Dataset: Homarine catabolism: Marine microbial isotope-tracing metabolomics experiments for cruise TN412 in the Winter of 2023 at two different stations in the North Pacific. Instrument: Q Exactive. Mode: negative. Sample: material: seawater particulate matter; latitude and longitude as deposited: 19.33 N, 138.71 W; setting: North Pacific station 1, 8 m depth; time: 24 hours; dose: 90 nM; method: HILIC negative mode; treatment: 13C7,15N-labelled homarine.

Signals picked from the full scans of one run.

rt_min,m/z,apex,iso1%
8.12,137.046,1.3e5,-
8.12,227.105,1.3e5,-
8.12,119.048,1.3e5,-
8.12,169.051,1.3e5,-
8.12,255.100,1.3e5,-
8.12,141.066,1.3e5,-
8.12,172.051,1.2e5,-
8.12,176.057,1.2e5,-
8.12,139.062,1.2e5,-
8.12,123.030,1.1e5,-
8.12,143.035,1.1e5,-
8.12,134.981,1.1e5,-
8.12,164.065,1.1e5,-
8.12,215.093,1.1e5,-
8.12,229.084,1.1e5,-
8.12,180.077,1.1e5,-
8.12,224.094,1.1e5,-
8.12,241.084,1.1e5,-
8.12,110.071,1.1e5,-
8.12,119.035,1.1e5,-
8.12,257.116,1.0e5,-
8.12,180.958,1.0e5,-
8.12,176.093,9.7e4,-
8.12,188.082,9.6e4,-
8.12,185.046,9.4e4,-
8.12,176.046,9.4e4,-
8.12,108.044,9.3e4,-
8.12,190.062,9.2e4,-
8.12,232.084,9.1e4,-
8.12,217.084,8.6e4,-
8.12,269.116,8.4e4,-
8.12,220.084,8.1e4,-
8.12,158.035,7.8e4,-
8.12,219.088,7.8e4,-
8.12,189.089,7.7e4,-
8.12,267.100,7.7e4,-
8.12,149.035,7.7e4,-
8.12,93.020,7.6e4,-
8.12,252.100,7.6e4,-
8.12,152.082,7.5e4,-
8.12,218.105,7.4e4,-
8.12,182.047,7.3e4,-
8.12,192.077,7.3e4,-
8.12,174.042,7.2e4,-
8.12,64.018,6.9e4,-
8.12,226.110,6.6e4,-
8.12,253.085,6.5e4,-
8.12,164.057,6.4e4,-
8.12,187.081,6.3e4,-
8.12,240.089,6.2e4,-
8.12,103.029,6.0e4,-
8.12,165.041,6.0e4,-
8.12,160.087,5.8e4,-
8.12,163.070,5.6e4,-
8.12,234.099,5.5e4,-
8.12,226.980,5.2e4,-
8.15,61.004,7.9e4,-
8.15,61.037,4.8e4,-
8.16,114.019,1.9e5,-
8.18,222.911,4.9e4,-
8.21,107.037,1.5e5,-
8.21,99.055,8.2e4,-
8.21,146.046,7.6e4,-
8.21,187.073,7.4e4,-
8.21,207.088,5.4e4,-
8.21,78.918,5.3e4,-
8.21,153.030,4.8e4,-
8.22,114.935,5.3e4,-
8.24,89.013,2.5e5,-
8.24,129.045,6.5e4,-
8.24,185.046,6.4e4,-
8.24,149.071,5.3e4,-
8.24,68.024,5.3e4,-
8.24,96.019,4.7e4,-
8.25,184.007,4.6e4,-
8.27,61.036,8.0e4,-
8.30,135.019,8.0e4,-
8.30,132.039,7.7e4,-
8.30,134.054,6.2e4,-
8.30,92.013,4.8e4,-
8.30,148.070,4.8e4,-
8.30,160.087,4.4e4,-
8.31,92.032,1.3e5,-
8.31,251.105,5.8e4,-
8.31,217.073,4.8e4,-
8.31,115.014,4.8e4,-
8.31,168.077,4.3e4,-
8.33,162.041,1.8e5,-
8.33,137.940,4.6e4,-
8.33,115.039,4.4e4,-
8.35,197.083,6.1e4,-
8.35,176.094,4.4e4,-
8.36,222.911,4.8e4,-
8.36,101.035,4.2e4,-
8.38,170.072,4.3e4,-
8.39,179.057,1.9e5,-
8.39,140.965,1.7e5,-
8.39,214.109,8.9e4,-
8.39,126.066,8.4e4,-
8.39,232.084,7.7e4,-
